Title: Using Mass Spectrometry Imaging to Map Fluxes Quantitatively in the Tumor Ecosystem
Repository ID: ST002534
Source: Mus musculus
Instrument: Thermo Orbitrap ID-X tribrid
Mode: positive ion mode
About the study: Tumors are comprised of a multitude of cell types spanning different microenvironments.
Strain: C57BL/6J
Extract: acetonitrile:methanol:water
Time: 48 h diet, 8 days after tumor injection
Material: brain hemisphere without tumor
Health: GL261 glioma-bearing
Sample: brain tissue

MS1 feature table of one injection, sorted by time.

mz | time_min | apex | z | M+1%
176.074 | 4.40 | 7.0e3 | - | -
92.033 | 4.40 | 6.2e3 | - | -
105.055 | 4.40 | 6.0e3 | - | -
249.148 | 4.40 | 5.2e3 | - | -
214.128 | 4.40 | 3.6e3 | - | -
249.153 | 4.43 | 5.7e4 | - | -
138.053 | 4.43 | 4.8e4 | - | -
80.049 | 4.43 | 3.7e4 | - | -
176.128 | 4.43 | 1.9e4 | - | -
87.026 | 4.43 | 7.5e3 | - | -
89.060 | 4.43 | 7.5e3 | - | -
250.150 | 4.43 | 7.1e3 | - | -
74.096 | 4.43 | 6.4e3 | - | -
125.071 | 4.43 | 4.8e3 | - | -
253.006 | 4.43 | 3.7e3 | - | -
190.067 | 4.43 | 2.7e3 | - | -
123.964 | 4.46 | 1.7e4 | - | -
116.143 | 4.46 | 1.4e4 | - | -
248.124 | 4.46 | 9.2e3 | - | -
144.065 | 4.46 | 8.1e3 | - | -
164.092 | 4.46 | 8.0e3 | - | -
186.076 | 4.46 | 6.6e3 | - | -
227.114 | 4.46 | 6.0e3 | - | -
388.190 | 4.46 | 6.0e3 | - | -
195.122 | 4.46 | 5.9e3 | - | -
226.180 | 4.46 | 5.5e3 | - | -
176.971 | 4.46 | 5.4e3 | - | -
98.060 | 4.46 | 5.1e3 | - | -
154.070 | 4.46 | 3.9e3 | - | -
159.113 | 4.46 | 3.8e3 | - | -
152.107 | 4.46 | 3.5e3 | - | -
812.606 | 4.46 | 2.9e3 | - | -
213.054 | 4.46 | 2.7e3 | - | -
70.065 | 4.46 | 2.7e3 | - | -
104.052 | 4.49 | 6.6e4 | - | -
190.107 | 4.49 | 5.1e4 | 1 | 11
102.055 | 4.49 | 5.0e4 | - | -
154.072 | 4.49 | 2.4e4 | - | -
130.159 | 4.49 | 2.0e4 | - | -
166.086 | 4.49 | 1.7e4 | - | -
88.112 | 4.49 | 1.7e4 | - | -
150.053 | 4.49 | 1.5e4 | - | -
90.091 | 4.49 | 1.2e4 | - | -
95.060 | 4.49 | 9.5e3 | - | -
776.559 | 4.49 | 9.4e3 | - | -
222.097 | 4.49 | 8.9e3 | - | -
616.177 | 4.49 | 8.8e3 | 1 | 56
151.056 | 4.49 | 6.5e3 | - | -
99.055 | 4.49 | 6.4e3 | - | -
153.068 | 4.49 | 6.1e3 | - | -
132.077 | 4.49 | 5.7e3 | - | -
128.071 | 4.49 | 5.3e3 | - | -
126.066 | 4.49 | 4.4e3 | - | -
168.069 | 4.49 | 4.2e3 | - | -
270.144 | 4.49 | 4.1e3 | - | -
230.124 | 4.49 | 4.0e3 | - | -
257.149 | 4.49 | 3.9e3 | - | -
728.559 | 4.49 | 3.6e3 | - | -
156.102 | 4.49 | 2.9e3 | - | -
794.560 | 4.49 | 2.7e3 | - | -
153.067 | 4.49 | 2.5e3 | - | -
144.980 | 4.52 | 5.4e4 | 1 | 19
194.085 | 4.52 | 5.2e4 | - | -
136.062 | 4.52 | 5.0e4 | 1 | 10
79.041 | 4.52 | 4.3e4 | - | -
112.049 | 4.52 | 3.5e4 | - | -
224.113 | 4.52 | 3.3e4 | - | -
268.099 | 4.52 | 8.1e3 | - | -
444.405 | 4.52 | 8.0e3 | - | -
737.579 | 4.52 | 7.9e3 | - | -
111.055 | 4.52 | 6.1e3 | - | -
691.598 | 4.52 | 5.5e3 | - | -
261.144 | 4.52 | 5.4e3 | - | -
243.134 | 4.52 | 4.8e3 | - | -
210.107 | 4.52 | 3.6e3 | - | -
226.107 | 4.52 | 3.4e3 | - | -
188.092 | 4.52 | 3.3e3 | - | -
124.076 | 4.52 | 3.3e3 | - | -
204.087 | 4.55 | 2.1e4 | - | -
203.103 | 4.55 | 1.8e4 | - | -
114.057 | 4.55 | 1.7e4 | - | -
86.060 | 4.55 | 1.1e4 | - | -
120.081 | 4.55 | 6.2e3 | - | -
423.183 | 4.55 | 5.9e3 | - | -
118.122 | 4.55 | 5.2e3 | - | -
365.207 | 4.55 | 4.8e3 | - | -
85.028 | 4.55 | 4.6e3 | - | -
246.095 | 4.55 | 3.7e3 | - | -
114.066 | 4.59 | 5.6e4 | - | -
118.065 | 4.59 | 5.6e4 | 1 | 10
170.060 | 4.59 | 1.6e4 | - | -
95.024 | 4.59 | 8.0e3 | - | -
245.113 | 4.59 | 7.7e3 | - | -
255.101 | 4.59 | 7.3e3 | - | -
206.154 | 4.59 | 7.1e3 | - | -
115.050 | 4.59 | 6.7e3 | - | -
96.044 | 4.59 | 5.8e3 | - | -
474.894 | 4.59 | 3.9e3 | - | -
123.055 | 4.62 | 5.5e4 | - | -
159.092 | 4.62 | 3.9e4 | - | -
